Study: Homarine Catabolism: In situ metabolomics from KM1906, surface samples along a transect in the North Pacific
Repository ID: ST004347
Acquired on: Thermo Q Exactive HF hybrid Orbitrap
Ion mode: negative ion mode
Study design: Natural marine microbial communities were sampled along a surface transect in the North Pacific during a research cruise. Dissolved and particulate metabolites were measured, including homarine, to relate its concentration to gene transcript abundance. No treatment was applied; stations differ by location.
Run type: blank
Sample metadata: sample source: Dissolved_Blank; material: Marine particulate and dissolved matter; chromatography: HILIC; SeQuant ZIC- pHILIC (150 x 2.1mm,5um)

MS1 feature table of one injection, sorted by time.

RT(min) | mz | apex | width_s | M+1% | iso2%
7.78 | 68.013 | 1.7e5 | 15 | - | -
7.78 | 136.051 | 1.6e5 | 3 | - | -
7.78 | 96.959 | 1.4e5 | 94 | - | -
7.78 | 111.055 | 1.3e5 | 10 | - | -
7.78 | 148.051 | 1.1e5 | 21 | - | -
7.78 | 122.035 | 1.1e5 | 10 | - | -
7.78 | 114.019 | 8.6e4 | 10 | - | -
7.78 | 256.915 | 6.4e4 | 23 | - | -
7.78 | 272.884 | 5.9e4 | 11 | - | -
7.79 | 164.035 | 9.7e4 | 54 | - | -
7.79 | 94.931 | 9.4e4 | 9 | - | -
7.79 | 61.970 | 8.9e4 | 15 | - | -
7.81 | 212.240 | 1.7e5 | 17 | - | -
7.82 | 227.052 | 9.7e4 | 22 | - | -
7.84 | 254.907 | 7.3e4 | 20 | - | -
7.84 | 88.003 | 6.5e4 | 13 | - | -
7.86 | 137.986 | 1.5e5 | 27 | - | -
7.86 | 227.202 | 6.2e4 | 25 | - | -
7.86 | 143.071 | 5.3e4 | 12 | - | -
7.87 | 91.029 | 3.1e5 | 6 | - | -
7.87 | 110.035 | 9.3e4 | 9 | - | -
7.87 | 147.067 | 6.7e4 | 6 | - | -
7.89 | 100.984 | 2.6e5 | 5 | - | -
7.89 | 354.866 | 1.1e5 | 30 | - | -
7.89 | 146.097 | 7.3e4 | 65 | - | -
7.89 | 294.888 | 7.3e4 | 16 | - | -
7.89 | 63.961 | 6.8e4 | 6 | - | -
7.90 | 92.024 | 2.1e5 | 14 | - | -
7.90 | 120.056 | 1.9e5 | 11 | - | -
7.90 | 105.045 | 1.8e5 | 12 | - | -
7.90 | 171.067 | 1.7e5 | 6 | - | -
7.90 | 130.040 | 1.5e5 | 11 | - | -
7.90 | 133.051 | 1.3e5 | 5 | - | -
7.90 | 107.024 | 1.1e5 | 4 | - | -
7.92 | 227.050 | 1.1e5 | 18 | - | -
7.92 | 358.881 | 8.0e4 | 27 | - | -
7.94 | 206.101 | 9.8e4 | 18 | - | -
7.94 | 61.036 | 7.4e4 | 13 | - | -
7.94 | 284.268 | 6.7e4 | 19 | - | -
7.94 | 135.035 | 6.0e4 | 16 | - | -
7.94 | 184.967 | 5.2e4 | 7 | - | -
7.95 | 109.941 | 6.9e4 | 5 | - | -
7.95 | 115.003 | 4.7e4 | 6 | - | -
7.98 | 154.087 | 7.3e4 | 8 | - | -
8.00 | 114.934 | 4.5e4 | 8 | - | -
8.01 | 100.984 | 3.0e5 | 12 | - | -
8.01 | 473.283 | 6.2e4 | 21 | - | -
8.01 | 123.967 | 5.1e4 | 10 | - | -
8.03 | 258.921 | 1.0e5 | 193 | - | -
8.03 | 168.050 | 9.0e4 | 125 | - | -
8.04 | 234.921 | 1.6e5 | 39 | - | -
8.04 | 135.970 | 6.9e4 | 15 | - | -
8.04 | 249.970 | 6.0e4 | 14 | - | -
8.06 | 92.049 | 2.5e5 | 32 | - | -
8.06 | 212.133 | 1.5e5 | 26 | - | -
8.06 | 293.891 | 1.1e5 | 33 | - | -
8.06 | 61.969 | 7.6e4 | 13 | - | -
8.06 | 61.027 | 5.8e4 | 10 | - | -
8.08 | 129.055 | 1.0e5 | 37 | - | -
8.08 | 414.876 | 7.0e4 | 9 | - | -
8.08 | 294.888 | 6.4e4 | 5 | - | -
8.09 | 113.060 | 5.9e4 | 28 | - | -
8.11 | 212.241 | 1.6e5 | 10 | - | -
8.11 | 103.998 | 1.6e5 | 37 | - | -
8.11 | 158.016 | 8.5e4 | 11 | - | -
8.11 | 117.928 | 5.9e4 | 25 | - | -
8.11 | 99.044 | 5.3e4 | 17 | - | -
8.13 | 94.931 | 8.5e4 | 16 | - | -
8.13 | 283.630 | 8.4e4 | 51 | - | -
8.13 | 112.998 | 8.3e4 | 29 | - | -
8.13 | 170.027 | 6.1e4 | 6 | - | -
8.16 | 228.070 | 1.9e5 | 62 | - | -
8.16 | 169.098 | 1.0e5 | 36 | - | -
8.16 | 215.082 | 7.0e4 | 6 | - | -
8.19 | 142.916 | 2.4e5 | 5 | - | -
8.19 | 212.017 | 1.5e5 | 75 | - | -
8.19 | 215.082 | 6.0e4 | 8 | - | -
8.20 | 91.021 | 3.1e5 | 28 | - | -
8.20 | 65.997 | 2.9e5 | 4 | - | -
8.20 | 123.055 | 2.9e5 | 4 | - | -
8.20 | 86.024 | 2.8e5 | 8 | - | -
8.20 | 134.035 | 2.8e5 | 5 | - | -
8.20 | 163.062 | 2.8e5 | 7 | - | -
8.20 | 171.067 | 2.7e5 | 10 | - | -
8.20 | 110.035 | 2.6e5 | 5 | - | -
8.20 | 150.066 | 2.5e5 | 8 | - | -
8.20 | 138.066 | 2.5e5 | 6 | - | -
8.20 | 81.045 | 2.4e5 | 5 | - | -
8.20 | 97.040 | 2.2e5 | 9 | - | -
8.20 | 95.024 | 2.2e5 | 7 | - | -
8.20 | 147.067 | 2.2e5 | 7 | - | -
8.20 | 130.040 | 2.1e5 | 17 | - | -
8.20 | 159.067 | 2.0e5 | 7 | - | -
8.20 | 99.019 | 1.8e5 | 7 | - | -
8.20 | 133.051 | 1.8e5 | 9 | - | -
8.20 | 186.078 | 1.8e5 | 9 | - | -
8.20 | 118.040 | 1.7e5 | 11 | - | -
8.20 | 114.019 | 1.0e5 | 15 | - | -
8.20 | 87.008 | 6.8e4 | 52 | - | -
8.20 | 94.029 | 6.2e4 | 17 | - | -
8.22 | 71.013 | 9.8e4 | 56 | - | -
8.22 | 135.970 | 6.7e4 | 11 | - | -
8.24 | 358.881 | 7.4e4 | 10 | - | -
8.24 | 93.019 | 6.7e4 | 9 | - | -
8.24 | 276.864 | 5.8e4 | 7 | - | -
8.27 | 253.884 | 1.1e5 | 18 | - | -
8.27 | 255.882 | 1.1e5 | 23 | - | -
8.27 | 117.018 | 8.4e4 | 31 | - | -
8.27 | 184.822 | 7.1e4 | 8 | - | -
8.27 | 314.874 | 5.9e4 | 9 | - | -
8.28 | 182.824 | 1.2e5 | 12 | - | -
8.28 | 293.176 | 8.4e4 | 34 | - | -
8.30 | 157.011 | 1.0e5 | 90 | - | -
8.30 | 331.861 | 6.8e4 | 11 | - | -
8.30 | 176.904 | 6.2e4 | 8 | - | -
8.30 | 154.087 | 4.9e4 | 7 | - | -
8.31 | 61.001 | 2.5e5 | 9 | - | -
8.31 | 256.879 | 8.5e4 | 16 | - | -
8.31 | 63.961 | 7.2e4 | 18 | - | -
8.31 | 174.906 | 6.8e4 | 6 | - | -
8.33 | 180.827 | 7.9e4 | 12 | - | -
8.35 | 143.107 | 2.8e5 | 61 | - | -
8.35 | 121.051 | 1.8e5 | 13 | - | -
8.35 | 114.032 | 1.3e5 | 27 | - | -
8.35 | 122.035 | 1.2e5 | 10 | - | -
8.35 | 221.155 | 7.5e4 | 7 | - | -
8.36 | 211.911 | 2.8e5 | 8 | - | -
8.36 | 212.236 | 2.6e5 | 6 | - | -
8.36 | 114.019 | 6.9e4 | 10 | - | -
8.38 | 408.839 | 7.6e4 | 23 | - | -
8.38 | 115.003 | 6.2e4 | 17 | - | -
8.39 | 65.997 | 1.2e5 | 6 | - | -
8.39 | 137.035 | 1.1e5 | 5 | - | -
8.39 | 111.019 | 1.0e5 | 17 | - | -
8.39 | 186.078 | 9.8e4 | 6 | - | -
8.39 | 107.024 | 8.3e4 | 6 | - | -
8.39 | 410.837 | 7.2e4 | 17 | - | -
8.39 | 122.071 | 6.6e4 | 25 | - | -
8.39 | 123.989 | 4.7e4 | 6 | - | -
8.41 | 165.894 | 7.3e4 | 18 | - | -
8.45 | 158.022 | 2.2e5 | 21 | - | -
8.45 | 99.044 | 6.2e4 | 14 | - | -
8.47 | 96.008 | 4.3e4 | 7 | - | -
8.48 | 414.876 | 7.6e4 | 10 | - | -
8.50 | 61.037 | 6.2e4 | 16 | - | -
8.52 | 175.021 | 1.5e5 | 20 | - | -
8.52 | 164.035 | 9.7e4 | 21 | - | -
8.52 | 124.051 | 9.4e4 | 10 | - | -
8.52 | 110.035 | 8.9e4 | 11 | - | -
8.52 | 215.083 | 6.6e4 | 9 | - | -
8.52 | 169.086 | 6.5e4 | 14 | - | -
8.52 | 135.970 | 6.4e4 | 21 | - | -
8.52 | 143.070 | 5.8e4 | 15 | - | -
8.55 | 95.975 | 1.7e5 | 80 | - | -
8.55 | 154.087 | 9.9e4 | 15 | - | -
8.55 | 284.268 | 5.7e4 | 23 | - | -
8.55 | 72.008 | 5.4e4 | 8 | - | -
8.59 | 239.140 | 1.0e5 | 19 | - | -
8.62 | 145.051 | 2.4e5 | 4 | - | -
8.62 | 117.091 | 7.6e4 | 13 | - | -
8.62 | 358.881 | 7.6e4 | 29 | - | -
8.67 | 228.033 | 2.0e5 | 18 | - | -
8.69 | 152.001 | 7.8e4 | 16 | - | -
8.69 | 221.154 | 6.8e4 | 4 | - | -
8.69 | 200.944 | 5.1e4 | 11 | - | -
8.70 | 134.972 | 3.0e5 | 43 | - | -
8.70 | 124.121 | 2.4e5 | 17 | - | -
8.70 | 196.936 | 5.9e4 | 17 | - | -
8.70 | 63.961 | 5.6e4 | 13 | - | -
8.72 | 178.962 | 6.2e4 | 5 | - | -
8.72 | 210.932 | 4.4e4 | 8 | - | -
8.75 | 115.003 | 6.1e4 | 25 | - | -
8.76 | 473.283 | 6.8e4 | 39 | - | -
8.78 | 145.051 | 2.8e5 | 4 | - | -
8.78 | 157.086 | 9.2e4 | 9 | - | -
8.78 | 137.035 | 8.8e4 | 8 | - | -
8.79 | 165.981 | 2.1e5 | 18 | - | -
8.81 | 61.036 | 7.1e4 | 38 | - | -
8.82 | 195.906 | 9.2e4 | 63 | - | -
8.82 | 113.060 | 8.8e4 | 21 | - | -
8.82 | 188.093 | 8.0e4 | 54 | - | -
8.84 | 170.996 | 1.2e5 | 36 | - | -
8.84 | 157.989 | 6.4e4 | 8 | - | -
8.84 | 90.009 | 6.3e4 | 8 | - | -
8.84 | 123.897 | 5.1e4 | 7 | - | -
8.84 | 123.966 | 5.0e4 | 29 | - | -
8.86 | 212.235 | 2.5e5 | 7 | - | -
8.86 | 167.996 | 1.3e5 | 19 | - | -
8.86 | 254.907 | 8.6e4 | 32 | - | -
8.86 | 95.028 | 7.1e4 | 8 | - | -
8.87 | 168.049 | 7.3e4 | 16 | - | -
8.87 | 169.098 | 6.8e4 | 16 | - | -
8.89 | 272.884 | 9.7e4 | 11 | - | -
8.90 | 61.017 | 2.9e5 | 6 | - | -
8.90 | 212.240 | 1.1e5 | 13 | - | -
8.90 | 94.931 | 7.1e4 | 12 | - | -
8.92 | 136.936 | 5.4e4 | 9 | - | -
8.93 | 120.959 | 8.2e4 | 14 | - | -
8.93 | 122.071 | 6.0e4 | 28 | - | -
8.93 | 93.018 | 5.0e4 | 13 | - | -
8.95 | 212.132 | 1.4e5 | 65 | - | -
8.95 | 199.170 | 8.1e4 | 60 | - | -
8.96 | 82.029 | 2.1e5 | 7 | - | -
8.96 | 239.140 | 8.1e4 | 20 | - | -
8.96 | 114.019 | 7.7e4 | 18 | - | -
8.96 | 61.037 | 7.3e4 | 6 | - | -
8.96 | 123.920 | 4.9e4 | 8 | - | -
8.98 | 65.013 | 3.1e5 | 6 | - | -
8.98 | 82.040 | 2.7e5 | 7 | - | -
8.98 | 171.066 | 2.7e5 | 21 | - | -
8.98 | 134.035 | 2.6e5 | 7 | - | -
8.98 | 111.055 | 1.8e5 | 8 | - | -
8.98 | 99.019 | 1.4e5 | 7 | - | -
8.98 | 107.024 | 1.4e5 | 26 | - | -
8.98 | 147.067 | 1.3e5 | 16 | - | -
8.98 | 97.040 | 1.3e5 | 7 | - | -
8.98 | 227.050 | 1.2e5 | 58 | - | -
8.98 | 125.035 | 1.0e5 | 9 | - | -
8.98 | 116.034 | 8.6e4 | 16 | - | -
8.98 | 161.045 | 5.3e4 | 23 | - | -
9.00 | 206.046 | 9.9e4 | 125 | - | -
9.01 | 127.075 | 9.5e4 | 17 | - | -
9.01 | 196.936 | 9.3e4 | 35 | - | -
9.03 | 61.001 | 2.5e5 | 7 | - | -
9.03 | 124.051 | 1.4e5 | 14 | - | -
9.03 | 121.040 | 1.0e5 | 7 | - | -
9.03 | 173.083 | 1.0e5 | 19 | - | -
9.03 | 137.035 | 9.1e4 | 8 | - | -
9.03 | 111.019 | 8.8e4 | 18 | - | -
9.03 | 150.030 | 4.9e4 | 10 | - | -
9.04 | 272.884 | 5.5e4 | 8 | - | -
9.06 | 99.044 | 9.7e4 | 22 | - | -
9.06 | 215.083 | 5.7e4 | 28 | - | -
9.07 | 131.035 | 3.1e5 | 11 | - | -
9.07 | 120.056 | 2.9e5 | 6 | - | -
9.07 | 105.045 | 2.7e5 | 8 | - | -
9.07 | 130.040 | 2.5e5 | 8 | - | -
9.07 | 157.051 | 2.4e5 | 8 | - | -
9.07 | 150.066 | 2.3e5 | 15 | - | -
9.07 | 186.078 | 1.8e5 | 6 | - | -
9.07 | 175.062 | 1.4e5 | 6 | - | -
9.07 | 162.067 | 1.3e5 | 11 | - | -
9.07 | 144.056 | 1.2e5 | 10 | - | -
9.07 | 187.062 | 1.1e5 | 9 | - | -
9.07 | 189.077 | 1.0e5 | 6 | - | -
9.07 | 146.072 | 9.8e4 | 9 | - | -
9.07 | 198.078 | 8.2e4 | 12 | - | -
9.07 | 93.008 | 8.0e4 | 16 | - | -
9.07 | 146.035 | 6.4e4 | 7 | - | -
9.09 | 136.051 | 2.9e5 | 8 | - | -
9.09 | 82.040 | 2.9e5 | 4 | - | -
9.09 | 163.062 | 2.6e5 | 5 | - | -
9.09 | 148.051 | 2.4e5 | 11 | - | -
9.09 | 159.067 | 2.0e5 | 8 | - | -
9.09 | 95.024 | 2.0e5 | 5 | - | -
9.09 | 121.051 | 2.0e5 | 15 | - | -
9.09 | 133.051 | 1.9e5 | 8 | - | -
9.09 | 81.045 | 1.9e5 | 8 | - | -
9.09 | 118.040 | 1.8e5 | 11 | - | -
9.09 | 122.035 | 1.8e5 | 13 | - | -
9.09 | 110.035 | 1.6e5 | 12 | - | -
9.09 | 177.078 | 1.3e5 | 11 | - | -
9.10 | 71.013 | 8.3e4 | 22 | - | -
9.12 | 221.082 | 8.6e4 | 10 | - | -
9.13 | 123.964 | 5.2e4 | 20 | - | -
9.17 | 210.932 | 2.3e5 | 22 | - | -
9.18 | 121.099 | 1.2e5 | 18 | - | -
9.21 | 212.016 | 1.3e5 | 19 | - | -
9.21 | 143.034 | 5.7e4 | 5 | - | -
9.23 | 288.909 | 1.2e5 | 20 | - | -
9.24 | 286.912 | 2.6e5 | 19 | - | -
9.24 | 117.091 | 7.0e4 | 33 | - | -
9.24 | 117.018 | 6.0e4 | 15 | - | -
9.24 | 250.037 | 5.8e4 | 13 | - | -
9.24 | 293.176 | 5.3e4 | 7 | - | -
9.24 | 123.901 | 5.1e4 | 8 | - | -
9.24 | 169.086 | 5.0e4 | 8 | - | -
9.26 | 358.881 | 7.2e4 | 18 | - | -
9.26 | 168.050 | 7.2e4 | 22 | - | -
9.26 | 99.044 | 5.4e4 | 8 | - | -
9.29 | 96.969 | 8.8e4 | 25 | - | -
9.29 | 146.024 | 6.9e4 | 12 | - | -
9.30 | 123.985 | 4.6e4 | 10 | - | -
9.32 | 187.097 | 1.4e5 | 12 | - | -
9.32 | 272.883 | 7.4e4 | 13 | - | -
9.32 | 146.097 | 6.2e4 | 10 | - | -
9.34 | 122.966 | 2.2e5 | 47 | - | -
9.34 | 94.931 | 1.1e5 | 10 | - | -
9.34 | 61.970 | 8.5e4 | 7 | - | -
9.34 | 63.961 | 7.0e4 | 10 | - | -
9.34 | 156.951 | 6.2e4 | 16 | - | -
9.35 | 120.056 | 3.0e5 | 6 | - | -
9.35 | 121.051 | 2.9e5 | 9 | - | -
9.35 | 130.040 | 2.7e5 | 10 | - | -
9.35 | 157.051 | 2.6e5 | 8 | - | -
9.35 | 171.067 | 2.5e5 | 7 | - | -
9.35 | 159.067 | 1.9e5 | 5 | - | -
9.35 | 189.077 | 1.4e5 | 6 | - | -
9.35 | 121.040 | 9.6e4 | 10 | - | -
9.35 | 162.066 | 9.4e4 | 13 | - | -
9.35 | 394.859 | 6.8e4 | 6 | - | -
9.37 | 227.049 | 7.9e4 | 4 | - | -
9.37 | 95.029 | 6.0e4 | 7 | - | -
9.38 | 122.035 | 1.0e5 | 12 | - | -
9.38 | 123.894 | 5.2e4 | 7 | - | -
9.40 | 136.936 | 8.5e4 | 28 | - | -
9.40 | 169.098 | 6.0e4 | 11 | - | -
9.41 | 88.003 | 1.4e5 | 24 | - | -
9.41 | 212.016 | 1.1e5 | 6 | - | -
9.41 | 294.904 | 7.1e4 | 18 | - | -
9.41 | 154.087 | 6.4e4 | 14 | - | -
9.45 | 101.023 | 8.1e4 | 58 | - | -
9.45 | 114.019 | 6.6e4 | 15 | - | -
9.46 | 81.045 | 1.1e5 | 7 | - | -
9.46 | 293.176 | 6.6e4 | 10 | - | -
9.46 | 99.019 | 6.5e4 | 21 | - | -
9.46 | 138.066 | 6.3e4 | 15 | - | -
9.46 | 74.024 | 4.8e4 | 7 | - | -
9.48 | 102.055 | 1.9e5 | 215 | - | -
9.48 | 61.036 | 7.6e4 | 10 | - | -
9.48 | 298.914 | 6.5e4 | 26 | - | -
9.49 | 173.961 | 8.1e4 | 15 | - | -
9.49 | 115.003 | 6.1e4 | 22 | - | -
9.51 | 93.019 | 1.3e5 | 4 | - | -
9.51 | 157.007 | 1.1e5 | 5 | - | -
9.51 | 112.998 | 1.1e5 | 13 | - | -
9.52 | 283.630 | 7.9e4 | 185 | - | -
9.52 | 221.154 | 6.2e4 | 21 | - | -
9.54 | 92.049 | 2.3e5 | 240 | - | -
9.54 | 227.046 | 1.0e5 | 42 | - | -
9.54 | 215.083 | 8.3e4 | 6 | - | -
9.54 | 94.029 | 5.8e4 | 6 | - | -
9.54 | 63.961 | 5.6e4 | 10 | - | -
9.54 | 189.077 | 5.3e4 | 6 | - | -
9.56 | 210.059 | 3.0e5 | 32 | - | -
9.56 | 135.035 | 9.8e4 | 61 | - | -
9.56 | 137.035 | 5.0e4 | 12 | - | -
9.56 | 123.983 | 4.8e4 | 8 | - | -
9.57 | 358.881 | 8.5e4 | 16 | - | -
9.57 | 107.049 | 7.3e4 | 8 | - | -
9.59 | 87.019 | 1.1e5 | 22 | - | -
9.59 | 68.024 | 6.7e4 | 7 | - | -
9.60 | 135.944 | 2.8e5 | 99 | - | -
9.60 | 78.966 | 1.4e5 | 62 | - | -
9.60 | 100.039 | 4.9e4 | 6 | - | -
9.62 | 143.070 | 6.8e4 | 19 | - | -
9.62 | 93.019 | 6.2e4 | 9 | - | -
9.64 | 212.132 | 1.7e5 | 30 | - | -
9.64 | 87.008 | 7.8e4 | 9 | - | -
9.64 | 239.140 | 7.6e4 | 9 | - | -
9.64 | 117.018 | 6.3e4 | 7 | - | -
9.64 | 175.954 | 5.8e4 | 8 | - | -
9.65 | 157.011 | 1.1e5 | 100 | - | -
9.67 | 204.913 | 5.9e4 | 8 | - | -
9.68 | 157.988 | 6.4e4 | 9 | - | -
9.70 | 133.051 | 5.5e4 | 7 | - | -
9.71 | 61.969 | 9.3e4 | 6 | - | -
9.71 | 138.066 | 7.7e4 | 6 | - | -
9.74 | 94.931 | 9.9e4 | 14 | - | -
9.74 | 123.983 | 6.3e4 | 7 | - | -
9.76 | 341.023 | 1.1e5 | 15 | - | -
9.78 | 123.959 | 5.9e4 | 7 | - | -
9.79 | 123.913 | 5.7e4 | 7 | - | -
9.81 | 160.037 | 1.0e5 | 20 | - | -
9.82 | 148.051 | 2.2e5 | 9 | - | -
9.82 | 120.056 | 2.2e5 | 7 | - | -
9.82 | 105.045 | 2.0e5 | 5 | - | -
9.82 | 121.051 | 1.7e5 | 7 | - | -
9.82 | 157.051 | 1.4e5 | 4 | - | -
9.84 | 176.993 | 2.9e5 | 16 | - | -
9.84 | 136.051 | 2.5e5 | 5 | - | -
9.84 | 92.024 | 2.3e5 | 6 | - | -
9.84 | 123.055 | 1.9e5 | 11 | - | -
9.84 | 81.045 | 1.5e5 | 28 | - | -
9.84 | 134.035 | 1.5e5 | 7 | - | -
9.84 | 111.055 | 1.5e5 | 6 | - | -
9.84 | 177.981 | 1.0e5 | 19 | - | -
9.84 | 96.008 | 9.1e4 | 15 | - | -
9.84 | 111.019 | 7.8e4 | 5 | - | -
9.87 | 212.235 | 3.0e5 | 7 | - | -
9.87 | 94.930 | 1.0e5 | 7 | - | -
9.87 | 190.991 | 8.3e4 | 11 | - | -
9.87 | 61.969 | 7.7e4 | 7 | - | -
9.87 | 268.908 | 5.8e4 | 9 | - | -
9.88 | 228.915 | 7.8e4 | 14 | - | -
9.88 | 123.889 | 4.9e4 | 11 | - | -
9.90 | 212.240 | 1.2e5 | 18 | - | -
9.90 | 177.495 | 9.6e4 | 9 | - | -
9.90 | 298.914 | 8.4e4 | 31 | - | -
9.90 | 221.154 | 6.6e4 | 15 | - | -
9.90 | 63.961 | 6.5e4 | 10 | - | -
9.90 | 215.082 | 5.5e4 | 11 | - | -
9.91 | 227.044 | 1.0e5 | 13 | - | -
9.93 | 68.013 | 3.1e5 | 7 | - | -
9.93 | 134.035 | 2.9e5 | 5 | - | -
9.93 | 150.066 | 2.8e5 | 7 | - | -
9.93 | 163.062 | 2.5e5 | 7 | - | -
9.93 | 122.035 | 2.4e5 | 6 | - | -
9.93 | 82.040 | 2.3e5 | 7 | - | -
9.93 | 171.067 | 2.2e5 | 7 | - | -
